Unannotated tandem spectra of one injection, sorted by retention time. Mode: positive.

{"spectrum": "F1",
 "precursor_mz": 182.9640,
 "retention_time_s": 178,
 "peak_mz": [162.994, 164.049, 141.914, 165.098, 123.072, 139.123, 135.020, 113.116, 138.842, 159.990],
 "h": [100.0, 23.3, 21.4, 20.1, 12.9, 12.2, 12.1, 10.5, 9.6, 9.1]}

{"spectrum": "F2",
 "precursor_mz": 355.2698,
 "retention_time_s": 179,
 "peak_mz": [265.119, 327.147, 295.123, 266.086, 328.145, 267.115, 296.087, 308.048, 237.148, 263.177],
 "h": [100.0, 41.2, 23.7, 13.0, 7.4, 5.5, 4.6, 4.1, 3.4, 3.0]}

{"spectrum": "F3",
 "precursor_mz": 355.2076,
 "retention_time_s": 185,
 "peak_mz": [265.098, 327.091, 266.108, 295.081, 267.116, 338.083, 337.343, 307.024, 308.103, 336.005],
 "h": [100.0, 58.8, 30.9, 21.8, 12.2, 11.7, 11.5, 7.5, 7.1, 6.8]}

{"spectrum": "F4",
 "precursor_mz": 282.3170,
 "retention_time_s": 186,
 "peak_mz": [247.197, 265.153, 263.186, 163.108, 264.194, 135.030, 245.119, 205.048, 180.067, 149.131],
 "h": [100.0, 91.1, 50.5, 39.2, 31.7, 26.1, 24.8, 21.5, 19.2, 16.8]}

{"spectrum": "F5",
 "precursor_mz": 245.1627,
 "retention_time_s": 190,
 "peak_mz": [183.040, 120.034, 217.057, 184.032, 158.996, 227.061, 165.057, 185.084, 231.930, 172.963],
 "h": [100.0, 87.3, 47.3, 32.7, 27.1, 26.3, 23.0, 16.6, 15.1, 14.8]}

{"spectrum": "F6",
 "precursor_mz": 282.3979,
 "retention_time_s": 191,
 "peak_mz": [247.199, 265.186, 263.192, 149.104, 163.070, 137.142, 249.005, 245.201, 177.083, 204.991],
 "h": [100.0, 94.3, 43.1, 41.2, 24.0, 23.9, 19.1, 17.2, 17.0, 16.2]}

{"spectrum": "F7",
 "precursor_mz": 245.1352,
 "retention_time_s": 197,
 "peak_mz": [183.048, 120.104, 217.134, 159.112, 224.994, 165.111, 184.040, 123.161, 226.936, 199.022],
 "h": [100.0, 62.7, 51.6, 37.3, 34.7, 26.4, 22.9, 17.2, 15.3, 14.3]}

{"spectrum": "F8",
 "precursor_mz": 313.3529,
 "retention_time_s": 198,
 "peak_mz": [295.034, 311.799, 293.918, 123.090, 296.139, 267.142, 293.079, 281.168, 111.109, 172.153],
 "h": [100.0, 81.6, 76.5, 62.2, 59.2, 53.2, 49.6, 48.1, 45.1, 44.9]}

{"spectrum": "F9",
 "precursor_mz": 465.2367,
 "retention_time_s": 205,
 "peak_mz": [447.167, 429.162, 448.150, 430.160, 199.137, 171.116, 306.148, 348.132, 446.129, 288.109],
 "h": [100.0, 25.9, 19.1, 8.1, 3.9, 3.7, 3.7, 3.0, 2.9, 2.8]}

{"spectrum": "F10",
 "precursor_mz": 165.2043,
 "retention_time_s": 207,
 "peak_mz": [116.943, 145.172, 134.984, 119.146, 118.145, 123.020, 139.927],
 "h": [100.0, 47.4, 32.3, 17.9, 14.9, 9.1, 7.3]}

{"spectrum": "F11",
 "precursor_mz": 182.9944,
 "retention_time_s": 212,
 "peak_mz": [163.017, 165.032, 159.838, 119.116, 164.008, 112.866, 151.068, 123.006, 171.116, 147.021],
 "h": [100.0, 18.3, 16.2, 16.2, 16.1, 15.4, 9.2, 8.5, 8.1, 6.5]}

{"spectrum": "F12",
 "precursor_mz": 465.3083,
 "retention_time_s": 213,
 "peak_mz": [447.168, 448.162, 429.116, 430.180, 446.221, 446.698],
 "h": [100.0, 20.5, 10.2, 3.8, 3.3, 2.8]}

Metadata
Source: Fungi
Acquired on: amaZon X
Study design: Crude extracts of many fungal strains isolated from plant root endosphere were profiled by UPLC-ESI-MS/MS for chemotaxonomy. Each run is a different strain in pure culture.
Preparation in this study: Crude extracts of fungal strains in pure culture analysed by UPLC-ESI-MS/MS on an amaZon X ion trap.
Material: crude extract of pure fungal culture
Setting: root endosphere isolate
Method: UPLC-ESI-MS/MS, amaZon X
Data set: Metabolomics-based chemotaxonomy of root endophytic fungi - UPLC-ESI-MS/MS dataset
